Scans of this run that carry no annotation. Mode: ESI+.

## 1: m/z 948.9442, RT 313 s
254.1482 ... 10; 301.1280 ... 6; 329.1811 ... 100;
330.1835 ... 14; 406.2070 ... 7; 429.2226 ... 8;
457.2173 ... 11; 461.2150 ... 16; 475.2329 ... 5;
515.2598 ... 13; 516.2629 ... 7; 518.2388 ... 7;
521.2125 ... 17; 522.2141 ... 5; 547.2639 ... 5;
575.2584 ... 6; 592.2861 ... 67; 593.2895 ... 22;
594.2912 ... 6; 602.2714 ... 6; 620.2807 ... 78;
621.2834 ... 28; 622.2847 ... 8; 622.3232 ... 5;
774.3529 ... 9; 845.4284 ... 5; 873.4244 ... 21;
874.4266 ... 9

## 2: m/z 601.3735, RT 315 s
185.1278 ... 8; 240.1337 ... 13; 286.1754 ... 7;
314.1701 ... 7; 334.1890 ... 8; 376.1890 ... 15;
409.7469 ... 15; 410.2445 ... 8; 423.7438 ... 19;
424.2457 ... 14; 449.2127 ... 20; 473.2792 ... 8;
473.7801 ... 7; 474.2491 ... 9; 474.7532 ... 10;
520.2486 ... 11; 530.7910 ... 100; 531.2924 ... 56;
531.7943 ... 16; 541.3329 ... 8; 562.2972 ... 7;
566.7824 ... 8; 573.3355 ... 28; 573.8364 ... 19;
582.0060 ... 10; 587.3330 ... 38; 587.8346 ... 26;
588.3371 ... 12

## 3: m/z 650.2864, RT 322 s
183.1489 ... 13; 199.1799 ... 53; 200.1837 ... 10;
211.1448 ... 26; 219.1482 ... 10; 227.1753 ... 38;
228.1793 ... 7; 229.1538 ... 26; 247.1427 ... 12;
261.1316 ... 7; 279.1460 ... 10; 282.1801 ... 16;
298.2112 ... 7; 326.2066 ... 33; 345.2237 ... 44;
346.2289 ... 9; 353.2182 ... 9; 414.2465 ... 6;
443.2619 ... 11; 460.2501 ... 13; 461.2751 ... 11;
501.2573 ... 100; 501.7574 ... 55; 502.2570 ... 17;
536.7742 ... 19; 537.2772 ... 23; 537.7745 ... 15;
589.2905 ... 16

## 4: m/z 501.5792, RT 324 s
213.0858 ... 15; 217.1317 ... 12; 229.1520 ... 5;
230.1131 ... 100; 231.1168 ... 15; 233.1284 ... 18;
240.1710 ... 10; 245.1282 ... 19; 252.1337 ... 21;
252.1688 ... 6; 261.1232 ... 23; 301.1902 ... 11;
302.1477 ... 8; 318.1454 ... 8; 337.2216 ... 45;
338.2246 ... 15; 365.2166 ... 18; 366.2231 ... 7;
390.1806 ... 5; 399.2018 ... 14; 400.2085 ... 6;
408.1889 ... 19; 409.1924 ... 5; 415.1968 ... 6;
467.2585 ... 5; 476.2533 ... 10; 477.2534 ... 6;
484.2881 ... 6

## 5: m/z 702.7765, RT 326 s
182.0809 ... 44; 216.0968 ... 17; 226.1176 ... 39;
228.1330 ... 58; 239.1021 ... 78; 268.1645 ... 32;
279.1316 ... 13; 296.1220 ... 60; 329.1807 ... 38;
351.1998 ... 14; 369.2131 ... 28; 384.2019 ... 29;
397.1719 ... 41; 412.1971 ... 45; 450.1935 ... 17;
468.2086 ... 33; 483.2523 ... 13; 505.2688 ... 18;
535.9922 ... 34; 536.2781 ... 28; 536.3276 ... 25;
537.2759 ... 16; 554.2932 ... 36; 555.2922 ... 17;
608.3162 ... 20; 664.3282 ... 100; 665.3291 ... 50;
679.3542 ... 19

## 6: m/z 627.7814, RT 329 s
211.1446 ... 3; 213.1584 ... 4; 217.1321 ... 11;
229.1541 ... 47; 230.1567 ... 7; 245.1283 ... 11;
252.1340 ... 4; 270.1447 ... 5; 286.1757 ... 30;
287.1781 ... 5; 337.2214 ... 5; 365.2129 ... 5;
383.2279 ... 100; 384.2309 ... 20; 399.2009 ... 6;
460.9373 ... 3; 505.7745 ... 3; 530.2949 ... 13;
531.2994 ... 3; 534.8088 ... 3; 619.3174 ... 3

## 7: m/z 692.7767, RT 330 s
185.1634 ... 5; 209.0917 ... 15; 215.1387 ... 87;
216.1409 ... 14; 226.1549 ... 7; 268.1627 ... 5;
270.1794 ... 9; 272.1599 ... 100; 273.1632 ... 21;
280.1650 ... 42; 281.1674 ... 5; 308.1589 ... 25;
320.1617 ... 5; 367.2343 ... 5; 385.2437 ... 29;
386.2447 ... 5; 393.2488 ... 54; 394.2509 ... 18;
421.2426 ... 46; 422.2455 ... 13; 450.2707 ... 8;
478.2641 ... 84; 479.2667 ... 16; 480.2691 ... 5;
484.3107 ... 9; 573.0771 ... 6; 575.3152 ... 6;
674.3873 ... 6

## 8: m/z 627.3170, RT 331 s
183.1516 ... 9; 199.1798 ... 9; 211.1454 ... 14;
215.1404 ... 11; 217.1328 ... 8; 221.0938 ... 9;
229.1537 ... 32; 243.1321 ... 19; 244.1320 ... 8;
245.1273 ... 23; 247.1431 ... 9; 263.1008 ... 7;
263.1395 ... 9; 286.1763 ... 22; 302.1531 ... 11;
328.2202 ... 13; 330.1665 ... 8; 337.2209 ... 9;
383.2278 ... 100; 384.2302 ... 17; 399.1999 ... 10;
399.2315 ... 7; 461.7587 ... 9; 462.2627 ... 10;
500.2770 ... 8; 530.2972 ... 12; 531.2992 ... 8;
608.3214 ... 8

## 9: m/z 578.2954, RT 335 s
185.0934 ... 17; 186.1230 ... 16; 187.1443 ... 50;
201.1228 ... 13; 211.1430 ... 9; 215.1387 ... 31;
229.1164 ... 14; 229.1546 ... 31; 260.1978 ... 19;
280.1658 ... 15; 285.1908 ... 10; 298.1737 ... 10;
309.1433 ... 9; 317.2168 ... 22; 326.2056 ... 33;
328.1847 ... 10; 342.2048 ... 9; 413.2008 ... 26;
416.2841 ... 22; 471.2856 ... 100; 471.7855 ... 64;
472.2884 ... 14; 498.2903 ... 16; 508.2758 ... 9;
521.8084 ... 13; 522.3145 ... 8; 526.2869 ... 21;
529.3687 ... 8

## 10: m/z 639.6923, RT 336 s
183.1483 ... 7; 199.1797 ... 7; 201.1377 ... 54;
229.1327 ... 36; 229.1536 ... 16; 230.1370 ... 6;
244.1269 ... 10; 257.1277 ... 100; 258.1306 ... 18;
263.1388 ... 7; 282.1811 ... 6; 283.1776 ... 7;
284.1964 ... 7; 298.1765 ... 11; 300.1546 ... 7;
314.1477 ... 7; 326.2057 ... 8; 354.1804 ... 11;
383.2000 ... 9; 395.2263 ... 28; 396.2282 ... 11;
411.2000 ... 36; 412.2049 ... 7; 492.2486 ... 14;
526.2623 ... 6; 542.2944 ... 14; 579.3232 ... 10;
633.8538 ... 6

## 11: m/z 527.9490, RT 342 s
183.1492 ... 5; 197.1269 ... 4; 199.1806 ... 8;
205.0979 ... 9; 211.1454 ... 8; 213.1226 ... 6;
215.1384 ... 5; 228.1368 ... 4; 229.1538 ... 12;
240.1349 ... 5; 245.1265 ... 4; 273.1381 ... 5;
302.1494 ... 100; 303.1528 ... 12; 312.1889 ... 8;
336.1767 ... 4; 434.2347 ... 4; 435.7433 ... 5;
447.7285 ... 4; 469.7552 ... 5; 504.2732 ... 6;
513.2699 ... 6; 524.2855 ... 5

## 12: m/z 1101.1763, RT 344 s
230.1127 ... 9; 263.1392 ... 4; 337.2225 ... 5;
360.1910 ... 8; 365.2175 ... 22; 365.2478 ... 4;
366.2181 ... 5; 399.1982 ... 4; 440.2483 ... 9;
507.2605 ... 3; 577.2936 ... 5; 594.3220 ... 100;
595.3232 ... 38; 596.3292 ... 9; 609.3354 ... 16;
610.3369 ... 7; 661.3300 ... 4; 741.3909 ... 6;
838.4421 ... 44; 839.4464 ... 18; 840.4536 ... 11;
847.4173 ... 7; 847.9130 ... 5; 871.4708 ... 25;
872.4702 ... 17; 1001.5015 ... 4; 1002.5057 ... 4;
1083.5526 ... 5

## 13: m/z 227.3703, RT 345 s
154.1594 ... 41; 155.1635 ... 5; 168.1380 ... 5;
171.1120 ... 5; 182.1543 ... 3; 184.1202 ... 10;
199.1806 ... 100; 200.1831 ... 13

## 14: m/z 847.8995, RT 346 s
205.0972 ... 52; 215.1390 ... 42; 227.1768 ... 32;
272.1595 ... 25; 283.1384 ... 30; 318.1798 ... 57;
322.1391 ... 31; 323.1392 ... 32; 395.0849 ... 27;
401.2164 ... 24; 419.2277 ... 69; 420.2296 ... 24;
436.2218 ... 26; 464.2135 ... 30; 476.2458 ... 30;
507.2615 ... 30; 537.2712 ... 28; 611.3140 ... 45;
630.3549 ... 36; 639.3125 ... 38; 688.8253 ... 35;
689.3245 ... 25; 745.3794 ... 100; 746.3819 ... 46;
786.3789 ... 39; 838.4081 ... 32; 838.9081 ... 30;
839.4042 ... 29

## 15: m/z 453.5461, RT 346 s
199.1807 ... 16; 227.1779 ... 100; 228.1788 ... 26

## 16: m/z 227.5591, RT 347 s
154.1596 ... 35; 155.1628 ... 4; 168.1380 ... 6;
171.1130 ... 5; 182.1535 ... 3; 184.1210 ... 13;
199.1804 ... 100; 200.1837 ... 13

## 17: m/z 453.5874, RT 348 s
199.1809 ... 15; 227.1778 ... 100; 228.1790 ... 23

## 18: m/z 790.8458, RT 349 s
227.1759 ... 23; 228.1782 ... 4; 229.1544 ... 25;
230.1578 ... 4; 233.1287 ... 10; 245.1288 ... 6;
261.1228 ... 18; 262.1261 ... 4; 286.1755 ... 21;
287.1780 ... 4; 337.2231 ... 4; 365.2175 ... 3;
383.2285 ... 100; 384.2313 ... 21; 390.1823 ... 4;
399.2015 ... 5; 408.1902 ... 11; 453.3426 ... 4;
505.2406 ... 6; 506.2476 ... 5; 530.2943 ... 19;
531.2982 ... 5; 552.2610 ... 4; 562.2646 ... 6;
563.2702 ... 3; 578.3512 ... 5; 627.3472 ... 9;
628.3502 ... 3

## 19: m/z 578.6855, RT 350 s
185.0915 ... 8; 186.1229 ... 9; 187.1441 ... 21;
201.1220 ... 5; 215.1381 ... 20; 229.1192 ... 6;
229.1543 ... 6; 260.1962 ... 6; 280.1647 ... 8;
298.1740 ... 7; 311.1264 ... 5; 316.1506 ... 10;
317.2180 ... 19; 326.2062 ... 16; 342.1999 ... 9;
395.1904 ... 9; 413.2021 ... 33; 414.2051 ... 10;
414.7431 ... 8; 416.2849 ... 10; 429.2298 ... 8;
471.2858 ... 100; 471.7874 ... 48; 472.2893 ... 11;
498.2907 ... 10; 521.8087 ... 6; 526.2857 ... 19;
527.2855 ... 8

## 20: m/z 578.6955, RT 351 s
185.0926 ... 10; 186.1223 ... 14; 187.1438 ... 22;
215.1385 ... 24; 226.1549 ... 14; 227.1751 ... 8;
229.1537 ... 11; 260.1967 ... 10; 298.1759 ... 12;
316.1491 ... 21; 317.2183 ... 26; 326.2055 ... 19;
413.2014 ... 52; 414.2051 ... 16; 414.7423 ... 14;
416.2846 ... 11; 429.2319 ... 11; 431.1631 ... 8;
462.7819 ... 8; 471.2854 ... 100; 471.7882 ... 59;
472.2877 ... 15; 480.2791 ... 9; 498.2918 ... 21;
521.8131 ... 11; 522.3063 ... 11; 526.2842 ... 25;
527.2919 ... 8

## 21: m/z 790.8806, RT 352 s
213.1213 ... 4; 217.1309 ... 4; 229.1542 ... 23;
233.1278 ... 6; 245.1276 ... 6; 261.1237 ... 13;
286.1758 ... 15; 287.1783 ... 4; 337.2264 ... 3;
342.1766 ... 3; 383.2277 ... 100; 384.2307 ... 19;
385.2307 ... 5; 399.2037 ... 5; 408.1911 ... 11;
409.1954 ... 5; 471.2852 ... 5; 471.7926 ... 5;
505.2437 ... 5; 530.2934 ... 15; 531.3027 ... 4;
562.2628 ... 7; 627.3497 ... 7; 677.3315 ... 3;
772.3976 ... 4

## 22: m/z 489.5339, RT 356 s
172.1156 ... 8; 183.1484 ... 14; 185.1649 ... 7;
199.1793 ... 8; 211.0694 ... 3; 211.1430 ... 21;
213.1593 ... 3; 215.2445 ... 4; 217.1368 ... 100;
218.1396 ... 13; 219.1319 ... 5; 227.1746 ... 7;
228.1765 ... 3; 229.1573 ... 6; 233.1642 ... 3;
245.1308 ... 64; 245.1858 ... 40; 246.1359 ... 14;
246.1877 ... 3; 279.1706 ... 10; 322.2692 ... 3;
339.3038 ... 5; 342.2380 ... 16; 343.2421 ... 5;
358.2135 ... 9; 359.2186 ... 4; 376.2230 ... 14;
377.2256 ... 6

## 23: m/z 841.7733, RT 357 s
215.1392 ... 4; 226.1532 ... 5; 253.1202 ... 4;
254.1500 ... 17; 263.1404 ... 4; 288.1971 ... 4;
311.1677 ... 10; 326.2072 ... 6; 329.1844 ... 5;
353.2153 ... 4; 372.2032 ... 16; 373.2036 ... 6;
400.1975 ... 7; 442.2639 ... 100; 443.2675 ... 21;
444.2681 ... 5; 497.2481 ... 4; 526.2730 ... 8;
554.2700 ... 6; 555.2744 ... 4; 604.3103 ... 4;
625.3461 ... 19; 626.3483 ... 4; 628.3394 ... 4;
653.3392 ... 22; 654.3419 ... 9; 708.8528 ... 4;
743.1031 ... 5

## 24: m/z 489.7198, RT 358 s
183.1499 ... 22; 211.1432 ... 26; 213.1600 ... 14;
217.1355 ... 100; 218.1407 ... 22; 227.1779 ... 8;
245.1302 ... 64; 245.1855 ... 43; 246.1886 ... 9;
279.1705 ... 12; 342.2360 ... 24; 376.2211 ... 26;
444.2293 ... 10; 453.2350 ... 9

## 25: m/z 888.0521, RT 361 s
211.1447 ... 12; 233.1285 ... 9; 252.1337 ... 8;
261.1251 ... 11; 268.1639 ... 10; 337.2234 ... 33;
365.2172 ... 73; 366.2214 ... 13; 383.2287 ... 7;
408.1918 ... 8; 480.2807 ... 100; 481.2829 ... 28;
482.2877 ... 9; 484.2935 ... 7; 505.2429 ... 13;
512.2840 ... 7; 562.2635 ... 10; 627.3514 ... 20;
628.3504 ... 12; 693.3765 ... 7; 693.7111 ... 7;
730.0544 ... 8; 744.4108 ... 15; 745.4116 ... 13;
772.4043 ... 30; 773.4009 ... 17; 774.4026 ... 9;
846.4467 ... 8

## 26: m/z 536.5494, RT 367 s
183.1130 ... 3; 195.1129 ... 4; 229.1539 ... 58;
230.1580 ... 8; 308.1600 ... 4; 326.2069 ... 100;
327.2102 ... 21; 328.2135 ... 3

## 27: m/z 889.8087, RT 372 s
217.1334 ... 6; 229.1539 ... 14; 245.1277 ... 7;
263.1386 ... 7; 286.1758 ... 7; 342.1785 ... 4;
360.1911 ... 11; 361.1918 ... 4; 383.2274 ... 100;
384.2316 ... 27; 385.2372 ... 4; 399.2005 ... 11;
408.1908 ... 6; 440.2490 ... 3; 479.2678 ... 6;
507.2584 ... 4; 530.2961 ... 8; 531.2931 ... 4;
576.3200 ... 4; 604.3150 ... 4; 627.3463 ... 63;
628.3491 ... 18; 629.3503 ... 4; 661.3303 ... 5;
662.3394 ... 7; 790.4110 ... 5; 855.4058 ... 4;
886.4724 ... 4

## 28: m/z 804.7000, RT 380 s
205.0959 ... 36; 272.1587 ... 25; 318.1805 ... 53;
322.1388 ... 62; 323.1388 ... 38; 329.1497 ... 62;
329.1799 ... 26; 345.1554 ... 19; 363.1648 ... 31;
401.2176 ... 50; 407.2300 ... 18; 419.2273 ... 77;
436.2199 ... 19; 448.2540 ... 30; 458.2406 ... 37;
459.2404 ... 18; 464.2507 ... 20; 476.2479 ... 70;
487.2177 ... 64; 488.2186 ... 26; 492.2451 ... 23;
526.2282 ... 35; 600.3030 ... 22; 611.3162 ... 84;
612.3221 ... 33; 621.3021 ... 35; 639.3129 ... 100;
640.3192 ... 26

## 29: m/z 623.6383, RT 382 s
183.1508 ... 8; 197.1288 ... 6; 211.1427 ... 7;
212.1037 ... 30; 212.1491 ... 8; 213.1245 ... 6;
229.1539 ... 100; 230.1580 ... 18; 231.1637 ... 6;
235.1413 ... 7; 244.1311 ... 7; 245.1266 ... 9;
263.1389 ... 15; 264.1363 ... 7; 281.1488 ... 45;
282.1505 ... 7; 309.1454 ... 20; 326.2083 ... 7;
328.2208 ... 7; 343.1952 ... 6; 350.1716 ... 10;
358.2045 ... 8; 395.1928 ... 9; 423.2221 ... 9;
440.2483 ... 11; 492.2447 ... 7; 606.3137 ... 15;
621.2766 ... 6

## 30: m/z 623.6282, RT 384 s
187.1430 ... 6; 197.1297 ... 6; 211.1416 ... 10;
212.1027 ... 49; 217.1318 ... 7; 219.1383 ... 6;
227.1765 ... 7; 229.1541 ... 100; 230.1573 ... 18;
230.9783 ... 6; 235.1453 ... 7; 245.1287 ... 8;
263.1385 ... 16; 281.1492 ... 54; 282.1512 ... 8;
309.1423 ... 36; 310.1455 ... 8; 312.1941 ... 7;
350.1695 ... 13; 376.2242 ... 7; 395.1921 ... 18;
410.2223 ... 8; 440.2495 ... 8; 447.2205 ... 10;
448.2220 ... 9; 492.2461 ... 10; 606.3108 ... 22;
621.3453 ... 6

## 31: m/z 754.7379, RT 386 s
199.1804 ... 64; 227.1742 ... 68; 262.1186 ... 41;
267.1345 ... 52; 284.1960 ... 83; 285.1997 ... 31;
306.1451 ... 56; 324.1550 ... 40; 345.1553 ... 27;
363.1649 ... 94; 364.1695 ... 23; 375.2024 ... 25;
403.2682 ... 54; 416.1931 ... 27; 431.2637 ... 39;
453.2121 ... 37; 458.2364 ... 32; 460.2906 ... 24;
471.2206 ... 42; 476.2503 ... 29; 510.2342 ... 100;
511.2343 ... 25; 528.2418 ... 78; 529.2469 ... 28;
561.3369 ... 43; 589.3326 ... 35; 736.4024 ... 54;
737.4031 ... 32

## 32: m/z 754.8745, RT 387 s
199.1801 ... 59; 227.1755 ... 49; 249.1231 ... 31;
262.1195 ... 30; 267.1329 ... 60; 284.1962 ... 100;
306.1433 ... 54; 324.1530 ... 37; 345.1547 ... 24;
363.1656 ... 83; 364.1664 ... 26; 375.2014 ... 24;
403.2689 ... 62; 404.2738 ... 22; 416.1880 ... 40;
431.2639 ... 37; 453.2125 ... 37; 458.2381 ... 28;
460.2886 ... 22; 471.2220 ... 32; 476.2457 ... 23;
510.2316 ... 80; 528.2414 ... 83; 561.3352 ... 33;
589.3352 ... 29; 641.3290 ... 30; 736.3994 ... 65;
737.4072 ... 24

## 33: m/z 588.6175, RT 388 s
199.1792 ... 6; 217.1324 ... 41; 218.1352 ... 11;
227.1732 ... 5; 228.1795 ... 4; 229.1531 ... 7;
233.1638 ... 4; 245.1277 ... 57; 246.1314 ... 15;
263.1360 ... 6; 265.1540 ... 35; 267.1612 ... 3;
324.1616 ... 4; 324.2264 ... 3; 325.2282 ... 3;
344.1961 ... 4; 358.2092 ... 4; 362.2069 ... 100;
363.2095 ... 22; 364.2131 ... 7; 475.2838 ... 4;
570.2796 ... 3

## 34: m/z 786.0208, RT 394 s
181.1943 ... 3; 207.2103 ... 17; 225.2210 ... 100;
226.2243 ... 18; 243.2319 ... 57; 244.2346 ... 10;
261.2423 ... 5; 303.2316 ... 5; 321.2415 ... 4;
357.2637 ... 4; 375.2731 ... 11; 393.2821 ... 3

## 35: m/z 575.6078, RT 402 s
183.1505 ... 3; 205.0975 ... 8; 206.0977 ... 4;
215.1349 ... 3; 222.1232 ... 63; 223.1252 ... 14;
229.1544 ... 43; 230.1581 ... 4; 241.1914 ... 10;
250.1176 ... 23; 251.1202 ... 9; 269.3114 ... 3;
326.2066 ... 100; 327.2100 ... 28; 328.2094 ... 6;
394.2546 ... 3; 537.3381 ... 4; 552.3325 ... 3

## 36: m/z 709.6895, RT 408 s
211.1440 ... 7; 217.1366 ... 44; 218.1383 ... 10;
219.1335 ... 33; 219.1474 ... 18; 235.1069 ... 21;
245.1312 ... 100; 246.1349 ... 20; 247.1442 ... 17;
254.1492 ... 7; 284.1369 ... 6; 330.1829 ... 7;
334.1761 ... 19; 344.1988 ... 66; 345.2014 ... 14;
348.1889 ... 11; 366.2008 ... 27; 378.1854 ... 6;
392.1943 ... 7; 397.2232 ... 16; 447.2616 ... 10;
463.2722 ... 19; 465.2700 ... 10; 491.2663 ... 16;
536.4802 ... 6; 572.5056 ... 13; 578.2982 ... 16;
596.7859 ... 6

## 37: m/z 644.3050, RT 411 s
183.1511 ... 7; 207.1131 ... 7; 211.1432 ... 6;
217.0974 ... 6; 217.1327 ... 10; 229.1543 ... 6;
241.1936 ... 5; 245.1265 ... 5; 263.1380 ... 100;
264.1412 ... 21; 300.1529 ... 5; 310.2183 ... 6;
326.2032 ... 8; 364.1626 ... 13; 365.1781 ... 8;
372.1517 ... 5; 410.2070 ... 18; 426.1761 ... 5;
443.2419 ... 9; 582.3203 ... 7; 608.3646 ... 6;
631.2674 ... 5; 637.2772 ... 5; 641.3547 ... 7

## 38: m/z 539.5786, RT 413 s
166.0871 ... 5; 199.1806 ... 48; 200.1835 ... 8;
227.1749 ... 69; 228.1776 ... 12; 233.1642 ... 32;
234.1683 ... 5; 261.1592 ... 17; 313.1541 ... 100;
314.1567 ... 22; 374.2434 ... 8; 383.2888 ... 7;
425.2189 ... 4; 426.2353 ... 13; 511.8862 ... 4;
513.7952 ... 5; 537.2931 ... 10

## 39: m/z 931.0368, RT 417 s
245.1287 ... 34; 327.1293 ... 14; 344.1958 ... 36;
359.1699 ... 16; 456.2435 ... 48; 457.2468 ... 14;
457.2797 ... 14; 458.2392 ... 14; 474.1969 ... 15;
475.2899 ... 100; 476.2930 ... 20; 536.2705 ... 35;
537.2735 ... 13; 553.2962 ... 27; 573.2644 ... 20;
589.3325 ... 13; 655.3425 ... 27; 683.3391 ... 30;
686.3464 ... 25; 700.3640 ... 42; 701.3660 ... 26;
771.4379 ... 19; 782.4078 ... 29; 783.4119 ... 14;
799.4321 ... 81; 800.4338 ... 43; 813.4338 ... 13;
912.5175 ... 13

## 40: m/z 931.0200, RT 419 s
217.1320 ... 16; 245.1275 ... 34; 344.1957 ... 36;
359.1714 ... 15; 428.2479 ... 15; 456.2438 ... 43;
474.1950 ... 18; 475.2902 ... 100; 476.2947 ... 21;
508.2731 ... 13; 536.2681 ... 28; 553.2950 ... 42;
589.3337 ... 18; 655.3430 ... 25; 672.3701 ... 17;
683.3398 ... 25; 686.3511 ... 27; 687.3495 ... 14;
700.3671 ... 66; 700.8775 ... 14; 701.3695 ... 22;
771.4388 ... 20; 782.4046 ... 43; 783.4089 ... 16;
799.4348 ... 89; 800.4371 ... 40; 813.1837 ... 16;
913.5083 ... 14

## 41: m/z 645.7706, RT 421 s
187.1445 ... 7; 200.1441 ... 5; 215.1384 ... 18;
227.1532 ... 5; 233.1495 ... 18; 255.1492 ... 8;
272.1755 ... 100; 273.1782 ... 20; 283.1427 ... 5;
300.1698 ... 64; 301.1728 ... 18; 328.2220 ... 8;
346.2326 ... 15; 347.2348 ... 5; 368.2328 ... 4;
413.2530 ... 19; 414.2559 ... 7; 496.2900 ... 4;
514.2994 ... 8; 515.3063 ... 5; 601.8126 ... 3;
627.3854 ... 4

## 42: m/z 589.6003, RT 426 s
195.1134 ... 4; 219.1128 ... 24; 220.1156 ... 4;
229.1534 ... 28; 230.1580 ... 6; 236.1385 ... 71;
237.1415 ... 12; 264.1332 ... 24; 265.1342 ... 5;
300.1672 ... 3; 326.2065 ... 100; 327.2091 ... 20;
547.9314 ... 3; 559.5626 ... 3

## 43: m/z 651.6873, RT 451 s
244.1291 ... 100; 245.1317 ... 18; 309.1805 ... 34;
310.1826 ... 10; 326.2064 ... 4; 469.0421 ... 4;
495.2910 ... 5; 563.2591 ... 5; 634.3491 ... 5;
636.0712 ... 6; 645.8638 ... 5

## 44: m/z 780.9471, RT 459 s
227.1752 ... 8; 233.1648 ... 11; 242.1499 ... 70;
243.1529 ... 9; 261.1595 ... 19; 284.1967 ... 7;
298.2122 ... 6; 310.2118 ... 7; 313.1527 ... 13;
327.2381 ... 54; 328.2410 ... 11; 355.2332 ... 100;
356.2364 ... 27; 389.2179 ... 12; 423.2954 ... 7;
426.2380 ... 13; 440.3224 ... 27; 441.3262 ... 7;
457.2791 ... 9; 468.3179 ... 41; 469.3194 ... 13;
474.3062 ... 9; 502.3008 ... 34; 503.3033 ... 9;
570.3658 ... 6; 587.3902 ... 17; 615.3846 ... 22;
616.3878 ... 10

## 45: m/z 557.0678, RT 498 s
195.0630 ... 27; 213.0716 ... 35; 256.1459 ... 10;
281.0988 ... 87; 282.1032 ... 19; 284.1389 ... 14;
299.1094 ... 44; 300.1123 ... 14; 367.1370 ... 100;
368.1379 ... 30; 385.1455 ... 64; 386.1515 ... 13;
398.1790 ... 39; 403.1670 ... 10; 453.1711 ... 29;
454.1806 ... 11; 471.1819 ... 65; 472.1855 ... 11;
545.2531 ... 15

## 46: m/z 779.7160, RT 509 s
188.0542 ... 6; 214.0714 ... 3; 236.1101 ... 83;
237.1131 ... 17; 238.1073 ... 5; 239.1082 ... 3;
254.1196 ... 3; 293.0975 ... 74; 293.1310 ... 100;
294.1009 ... 10; 294.1339 ... 18; 295.1273 ... 6;
311.1083 ... 23; 312.1113 ... 5; 332.1064 ... 5;
380.1624 ... 13; 381.1670 ... 3; 398.1752 ... 11;
440.2479 ... 3; 506.1944 ... 10; 524.2051 ... 3;
549.2025 ... 4; 567.2111 ... 31; 568.2122 ... 8;
569.2062 ... 4; 585.2198 ... 43; 586.2235 ... 12;
587.2222 ... 4

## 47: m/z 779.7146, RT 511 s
188.0543 ... 5; 236.1101 ... 68; 237.1123 ... 8;
275.0880 ... 4; 293.0974 ... 73; 293.1315 ... 100;
294.0998 ... 12; 294.1345 ... 16; 295.1317 ... 6;
311.1084 ... 15; 312.1096 ... 4; 332.1073 ... 5;
380.1622 ... 13; 398.1719 ... 9; 440.2468 ... 4;
506.1949 ... 8; 544.9667 ... 4; 549.2054 ... 5;
567.2096 ... 28; 568.2162 ... 7; 585.2204 ... 46;
586.2227 ... 21; 616.0206 ... 4; 622.3466 ... 6;
622.8524 ... 6; 729.1927 ... 4; 748.4304 ... 6;
748.9327 ... 4

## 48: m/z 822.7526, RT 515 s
188.0549 ... 6; 236.1099 ... 65; 237.1134 ... 10;
238.1066 ... 5; 293.0974 ... 100; 293.1312 ... 91;
294.1007 ... 14; 294.1352 ... 17; 295.1299 ... 3;
311.1074 ... 27; 312.1117 ... 3; 332.1081 ... 7;
380.1630 ... 13; 381.1649 ... 5; 398.1740 ... 11;
506.1931 ... 9; 512.1697 ... 10; 524.2037 ... 5;
530.1808 ... 7; 567.2104 ... 40; 568.2126 ... 14;
569.2134 ... 6; 585.2204 ... 83; 586.2244 ... 23;
587.2217 ... 8; 603.2283 ... 10; 604.2343 ... 4

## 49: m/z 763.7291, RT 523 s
216.0867 ... 5; 217.0885 ... 3; 236.1104 ... 69;
237.1136 ... 13; 238.1071 ... 4; 265.1385 ... 3;
277.1026 ... 41; 278.1047 ... 5; 293.1319 ... 100;
294.1337 ... 20; 295.1142 ... 12; 364.1689 ... 11;
382.1796 ... 17; 383.1798 ... 4; 508.2077 ... 11;
551.2199 ... 4; 569.2260 ... 40; 570.2275 ... 18;
587.2350 ... 5

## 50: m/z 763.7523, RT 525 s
188.0542 ... 4; 216.0874 ... 5; 236.1103 ... 79;
237.1131 ... 14; 238.1071 ... 6; 259.0933 ... 3;
277.1027 ... 47; 278.1072 ... 10; 293.1310 ... 100;
294.1344 ... 20; 295.1135 ... 12; 295.1285 ... 9;
364.1681 ... 8; 382.1790 ... 22; 383.1832 ... 4;
508.2103 ... 13; 509.2110 ... 4; 551.2137 ... 4;
569.2266 ... 45; 570.2294 ... 18; 571.2285 ... 5;
666.3669 ... 3

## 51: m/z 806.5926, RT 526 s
188.0555 ... 8; 216.0868 ... 6; 236.1106 ... 59;
237.1133 ... 8; 259.0916 ... 3; 265.1364 ... 3;
277.1034 ... 53; 278.1057 ... 10; 293.1317 ... 100;
294.1342 ... 17; 295.1147 ... 10; 297.1245 ... 5;
364.1685 ... 12; 382.1802 ... 22; 383.1843 ... 6;
508.2098 ... 15; 509.2136 ... 3; 514.1859 ... 3;
569.2271 ... 70; 570.2309 ... 20; 571.2249 ... 5;
587.2354 ... 8

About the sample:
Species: Sorangium cellulosum
Mass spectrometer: maXis 4G
Study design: Method development for SPL-MS2, a data acquisition approach for LC-MS2 of myxobacterial extracts, compared with standard auto-MS2. Two Sorangium cellulosum strains were grown in several media, and extracts pooled from three biological replicates were measured in technical triplicate, together with medium blanks.
Extract: culture extract
Medium: P medium
Method: auto-MS2
Strain: So ceGT47
Title: Sorangium cellulosum So ce38 and So ceGT47, various media, auto-MS2 and SPL-MS2
Keywords: myxobacteria, Sorangium cellulosum, SPL-MS2
